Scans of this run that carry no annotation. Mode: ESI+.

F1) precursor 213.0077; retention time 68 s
- 65.0327   67
- 97.9936   151
- 98.9934   47
- 99.9898   52
- 106.9996   190
- 107.0429   59
- 107.9962   100
- 116.0059   158
- 125.0140   65
- 135.1184   82
- 137.0021   700
- 137.9997   43
- 143.1835   44
- 144.0322   52
- 146.0066   1000
- 147.0047   56
- 154.0773   64
- 158.0199   55
- 168.0659   48
- 176.0084   243
- 177.0051   123
- 193.1251   56

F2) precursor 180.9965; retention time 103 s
- 97.9676   67
- 101.0036   1000
- 102.0055   65
- 102.9982   101
- 105.9850   98
- 107.0880   68
- 112.9592   53
- 113.9895   81
- 114.9903   78
- 119.0849   60
- 126.9548   55
- 134.9517   57
- 140.0078   262
- 141.9594   81
- 141.9856   80
- 143.9868   53
- 144.9858   337
- 150.9462   78
- 159.0146   64
- 159.9753   74
- 162.9731   54
- 163.9760   55

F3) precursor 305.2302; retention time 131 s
- 107.0015   554
- 135.0071   554
- 144.1014   595
- 146.9947   527
- 173.1051   770
- 177.0257   554
- 193.8582   608
- 194.8820   514
- 204.0295   757
- 220.0454   514
- 223.9440   541
- 224.9849   608
- 227.0092   757
- 228.9423   662
- 229.0838   635
- 230.0457   676
- 243.9497   703
- 274.9349   527
- 287.2084   514
- 303.1505   554
- 303.1949   1000
- 303.2316   622

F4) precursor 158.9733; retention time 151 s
- 78.8858   76
- 97.9943   1000
- 98.9929   124
- 107.0000   897
- 107.9976   212
- 111.0801   81
- 115.8536   90
- 116.0051   669
- 117.0047   143
- 118.0001   87
- 118.0379   87
- 119.9743   79
- 122.9880   105
- 125.0156   120
- 128.9503   146
- 137.0023   325
- 138.0002   82
- 138.9873   82
- 146.0075   341
- 147.0045   193
- 148.0018   109
- 157.0525   79

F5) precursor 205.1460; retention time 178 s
- 85.9649   102
- 106.9988   92
- 119.0523   92
- 129.0739   92
- 133.0443   111
- 134.9794   102
- 145.0633   181
- 147.0774   162
- 152.9945   93
- 154.9923   88
- 162.9745   523
- 163.1716   88
- 176.0606   90
- 178.1208   1000
- 179.1214   166
- 180.9847   128
- 182.0545   93
- 184.0891   90
- 193.0970   90
- 194.0484   90
- 194.0938   86
- 201.0501   88

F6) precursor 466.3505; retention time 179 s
- 209.1288   78
- 213.1675   103
- 227.1447   81
- 251.1335   87
- 253.0404   81
- 255.1732   99
- 275.9786   77
- 277.1899   91
- 295.2109   99
- 319.2374   154
- 337.2489   228
- 338.2535   142
- 355.2555   93
- 412.2820   1000
- 413.2863   517
- 414.2880   107
- 430.2935   487
- 431.2974   241
- 432.3004   102
- 448.3020   81
- 449.3149   125
- 452.1223   77

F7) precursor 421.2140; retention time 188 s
- 118.0389   177
- 151.0365   395
- 179.0652   196
- 191.0660   290
- 195.0406   183
- 205.0815   358
- 207.1058   275
- 219.1027   192
- 245.1164   194
- 261.1121   192
- 263.0899   531
- 264.0971   209
- 271.0948   258
- 277.1042   177
- 299.1237   207
- 317.1335   599
- 318.1414   384
- 343.1480   188
- 375.1392   480
- 383.1437   177
- 387.1784   1000
- 419.2005   264

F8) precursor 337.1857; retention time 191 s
- 121.0638   62
- 135.0422   71
- 145.1017   73
- 153.0496   73
- 165.0523   1000
- 179.0657   181
- 179.9626   78
- 188.1506   66
- 205.0860   133
- 218.0886   64
- 219.0979   795
- 220.1002   128
- 221.0789   109
- 237.0713   86
- 271.2030   58
- 277.1025   350
- 283.2031   62
- 299.2003   73
- 303.1561   209
- 305.1750   61
- 319.2218   58
- 335.1844   95

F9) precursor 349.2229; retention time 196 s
- 117.0653   116
- 148.1186   144
- 153.0562   128
- 165.0531   107
- 167.0894   144
- 193.0850   105
- 203.0729   103
- 205.0863   121
- 205.1227   105
- 207.0996   1000
- 208.1047   123
- 225.1597   101
- 229.1204   139
- 237.1109   139
- 260.1400   295
- 261.1529   133
- 262.1540   306
- 301.1424   189
- 303.1570   249
- 330.1814   139
- 331.1894   217
- 347.1843   431

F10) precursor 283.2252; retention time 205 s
- 95.0846   112
- 101.0065   100
- 147.1210   177
- 156.0946   177
- 160.9881   102
- 161.9895   106
- 183.1305   116
- 203.1035   1000
- 203.1371   108
- 204.1030   238
- 205.1278   108
- 210.1352   118
- 223.1447   153
- 223.2040   116
- 227.1547   147
- 229.1566   100
- 233.1534   114
- 235.1302   130
- 243.2514   128
- 249.1371   106
- 263.1559   130
- 277.1038   108

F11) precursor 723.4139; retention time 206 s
- 153.0267   181
- 207.1005   206
- 209.0500   177
- 211.0625   1000
- 212.0688   300
- 223.0645   543
- 229.0751   883
- 230.0773   167
- 231.0752   182
- 237.0794   302
- 239.0540   169
- 241.0741   440
- 245.0793   290
- 247.0845   496
- 257.0713   181
- 275.0859   169
- 293.1074   208
- 295.1248   224
- 305.1070   254
- 345.1378   421
- 363.1468   679
- 381.1620   274

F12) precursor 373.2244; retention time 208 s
- 157.1005   187
- 180.0717   192
- 191.0658   645
- 199.1109   208
- 207.0997   187
- 229.1166   344
- 231.0994   357
- 232.1006   240
- 245.1134   195
- 246.1195   245
- 266.1340   173
- 269.1497   216
- 270.1241   219
- 286.1516   994
- 287.1556   227
- 292.2048   176
- 295.1897   328
- 327.1566   1000
- 328.1624   275
- 329.1589   192
- 355.1845   605
- 371.1805   818

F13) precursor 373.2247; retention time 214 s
- 149.0602   92
- 151.0347   133
- 154.0677   85
- 191.0687   402
- 217.0831   112
- 227.1028   101
- 229.1172   130
- 235.0904   120
- 245.1558   112
- 246.1234   118
- 260.1353   104
- 269.1527   104
- 277.1776   118
- 287.1229   124
- 295.1884   1000
- 296.1892   98
- 301.1481   83
- 327.1596   120
- 341.1984   85
- 355.1895   255
- 357.2500   82
- 371.1833   143

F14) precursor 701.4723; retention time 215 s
- 151.0747   27
- 165.0532   27
- 204.1100   27
- 205.0861   30
- 207.0974   68
- 208.1030   24
- 219.1003   31
- 221.1146   102
- 247.1321   163
- 248.1331   46
- 261.1448   57
- 301.1399   28
- 331.1908   59
- 347.1816   56
- 349.1962   34
- 359.2211   944
- 360.2224   197
- 361.2254   70
- 363.2116   40
- 365.1940   1000
- 366.1984   196
- 367.1947   57

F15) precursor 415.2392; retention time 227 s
- 144.0921   591
- 154.9975   523
- 158.9994   773
- 164.9765   580
- 179.9664   557
- 183.0065   580
- 196.1790   545
- 204.1349   557
- 217.0878   636
- 231.0703   580
- 233.0863   545
- 235.1256   830
- 245.1179   920
- 255.1216   523
- 279.1369   648
- 298.1263   545
- 299.1340   625
- 311.6915   557
- 333.2151   864
- 355.2021   545
- 413.1777   1000
- 413.2711   716

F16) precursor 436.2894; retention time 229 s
- 90.9048   695
- 111.0425   707
- 119.0824   622
- 138.0599   647
- 140.9882   622
- 163.1535   805
- 165.0539   903
- 166.9999   854
- 181.0460   671
- 187.0718   647
- 197.1104   622
- 215.0640   720
- 225.1129   671
- 281.1728   695
- 283.0948   610
- 283.1316   597
- 303.1215   707
- 340.7979   597
- 359.2151   1000
- 385.8427   610
- 401.1923   915
- 433.2150   597

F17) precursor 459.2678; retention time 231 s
- 100.9949   614
- 107.0899   827
- 135.0000   720
- 136.0008   787
- 159.0442   627
- 175.1137   640
- 183.0761   680
- 187.1128   654
- 211.1396   627
- 219.0975   867
- 221.1536   614
- 267.2611   614
- 277.1055   614
- 286.1838   707
- 303.1197   1000
- 317.1293   920
- 329.1726   614
- 339.1848   720
- 342.6671   787
- 348.2038   614
- 399.2186   774
- 400.2162   747

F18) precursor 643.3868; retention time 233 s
- 140.9871   96
- 185.0640   83
- 222.0899   80
- 226.1953   76
- 238.1105   86
- 271.1237   82
- 271.1532   75
- 279.1247   83
- 311.1824   292
- 312.1782   84
- 315.1547   76
- 352.1761   115
- 353.1266   93
- 353.2276   103
- 354.2045   76
- 355.1468   113
- 355.1894   101
- 357.2027   1000
- 358.2070   104
- 359.2175   342
- 378.2042   84
- 615.3320   86

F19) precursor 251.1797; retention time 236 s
- 72.9416   394
- 95.0843   401
- 96.1077   401
- 107.0843   1000
- 115.0220   409
- 119.0871   992
- 120.0879   401
- 123.0455   712
- 135.1210   772
- 138.9992   401
- 152.1192   394
- 161.1329   856
- 175.1526   409
- 179.1435   613
- 187.0473   401
- 207.1372   621
- 207.1765   462
- 219.1136   500
- 233.1920   417
- 249.1087   454
- 249.1452   538
- 249.1829   743

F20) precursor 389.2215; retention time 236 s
- 137.0202   41
- 166.0572   45
- 177.0533   36
- 191.0679   225
- 221.1582   30
- 231.0948   32
- 235.1276   29
- 245.1160   76
- 247.1286   67
- 263.0912   35
- 263.1620   37
- 277.1762   37
- 280.6925   29
- 285.1039   36
- 285.1422   43
- 287.1679   30
- 289.1798   37
- 311.1811   1000
- 312.1847   189
- 313.1826   48
- 355.1902   40
- 359.1839   29

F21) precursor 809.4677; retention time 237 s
- 169.1043   27
- 221.0777   29
- 221.1139   36
- 235.1292   54
- 236.1342   45
- 263.1232   27
- 265.1356   38
- 285.1388   34
- 377.1952   45
- 393.2287   50
- 395.2034   609
- 396.2082   132
- 397.2120   35
- 415.2137   34
- 416.2022   40
- 417.2233   49
- 418.2250   28
- 437.1924   1000
- 438.1949   250
- 439.2007   48
- 453.1625   61
- 455.1577   43

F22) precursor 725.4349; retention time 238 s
- 177.0257   84
- 182.1271   83
- 219.0724   70
- 223.0668   72
- 226.1327   78
- 227.0749   120
- 227.9528   75
- 239.1590   83
- 252.1233   84
- 264.1086   72
- 284.1276   76
- 331.1822   100
- 338.1478   76
- 348.1375   73
- 363.2231   83
- 373.1864   87
- 401.2138   79
- 437.1930   1000
- 438.1996   268
- 439.2045   78
- 453.1640   76
- 721.3896   72

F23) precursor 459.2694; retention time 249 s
- 93.0692   105
- 183.1136   107
- 187.0282   111
- 271.2086   96
- 292.9460   96
- 293.0550   101
- 299.2030   156
- 301.1084   107
- 339.1906   126
- 353.9494   101
- 359.2593   105
- 381.2029   379
- 382.2058   126
- 383.2139   120
- 399.1764   591
- 399.2151   1000
- 400.2138   191
- 433.1839   98
- 441.2277   591
- 442.2255   206
- 443.2237   99
- 457.2362   105

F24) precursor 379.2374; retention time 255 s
- 118.0401   53
- 125.0601   51
- 166.0973   55
- 180.1064   53
- 205.0843   54
- 209.1082   52
- 218.1286   61
- 219.1002   51
- 221.1150   1000
- 222.1183   199
- 259.1366   70
- 266.1459   58
- 275.1599   176
- 287.1588   55
- 291.1192   57
- 292.2308   55
- 315.1561   59
- 331.1492   62
- 343.1845   119
- 377.1932   113
- 377.2304   58
- 379.2382   176

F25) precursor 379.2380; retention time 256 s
- 105.0667   40
- 151.0706   40
- 157.1017   39
- 166.1003   42
- 205.0816   95
- 211.0929   37
- 219.0987   53
- 220.1064   35
- 221.1152   1000
- 222.1184   152
- 235.1295   45
- 259.1304   37
- 265.1440   39
- 275.1602   121
- 276.1646   39
- 304.2675   31
- 315.1566   32
- 333.0938   36
- 333.1633   54
- 343.1868   45
- 345.2044   48
- 377.1991   37

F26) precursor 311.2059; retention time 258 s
- 119.8720   159
- 131.0887   139
- 133.1014   142
- 137.0199   1000
- 141.0572   142
- 149.0544   142
- 176.1156   156
- 214.9910   142
- 221.1523   719
- 222.1482   218
- 225.0800   144
- 233.0734   159
- 235.1351   229
- 236.1860   142
- 237.1132   164
- 249.9251   156
- 263.1545   263
- 273.0831   142
- 293.1761   153
- 293.2252   147
- 309.1385   261
- 309.1893   181

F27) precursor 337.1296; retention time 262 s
- 99.9716   658
- 107.0857   737
- 128.0625   724
- 135.0162   685
- 139.1119   592
- 141.0715   579
- 145.0728   619
- 159.1245   685
- 169.0368   658
- 177.1234   737
- 189.1325   579
- 218.1629   777
- 225.1160   750
- 240.1198   698
- 246.0988   592
- 249.1834   632
- 261.1927   592
- 269.1579   592
- 275.2053   605
- 286.1636   579
- 289.1100   790
- 300.2011   1000

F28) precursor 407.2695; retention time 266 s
- 129.0642   65
- 175.0820   75
- 179.0007   61
- 193.0552   75
- 207.1020   95
- 222.1104   62
- 232.8578   57
- 235.0995   76
- 247.1331   59
- 249.1205   61
- 252.0217   91
- 281.1328   61
- 284.0968   58
- 297.2327   58
- 328.2238   1000
- 329.2267   270
- 330.2200   84
- 331.1789   62
- 351.1769   63
- 369.1676   66
- 374.2435   58
- 405.2281   99

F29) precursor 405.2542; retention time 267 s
- 107.0507   82
- 120.9924   99
- 128.0601   90
- 147.1124   86
- 149.0885   84
- 155.1060   90
- 175.0741   86
- 205.0839   216
- 245.1194   132
- 265.1861   94
- 311.1287   90
- 313.1397   90
- 328.1731   82
- 328.2217   1000
- 331.3749   105
- 334.1083   99
- 335.1567   95
- 356.1844   84
- 363.1549   90
- 383.1223   86
- 385.2350   97
- 403.2198   134

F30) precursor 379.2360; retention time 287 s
- 180.1123   99
- 192.1111   88
- 205.0820   118
- 209.1146   158
- 219.1348   138
- 220.1402   156
- 221.1153   1000
- 222.1180   210
- 235.1282   521
- 249.1387   96
- 261.1461   436
- 262.1529   127
- 275.1694   111
- 277.1458   98
- 293.1394   147
- 315.1550   192
- 333.1678   445
- 341.2066   119
- 345.2047   711
- 346.2072   215
- 361.2012   111
- 377.1883   120

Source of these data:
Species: Cyanobacteria
Acquired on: maXis
Preparation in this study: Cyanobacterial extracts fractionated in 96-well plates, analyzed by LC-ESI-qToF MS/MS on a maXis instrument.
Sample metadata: method: LC-ESI-qToF MS/MS, maXis
Title: Cyanobacteria
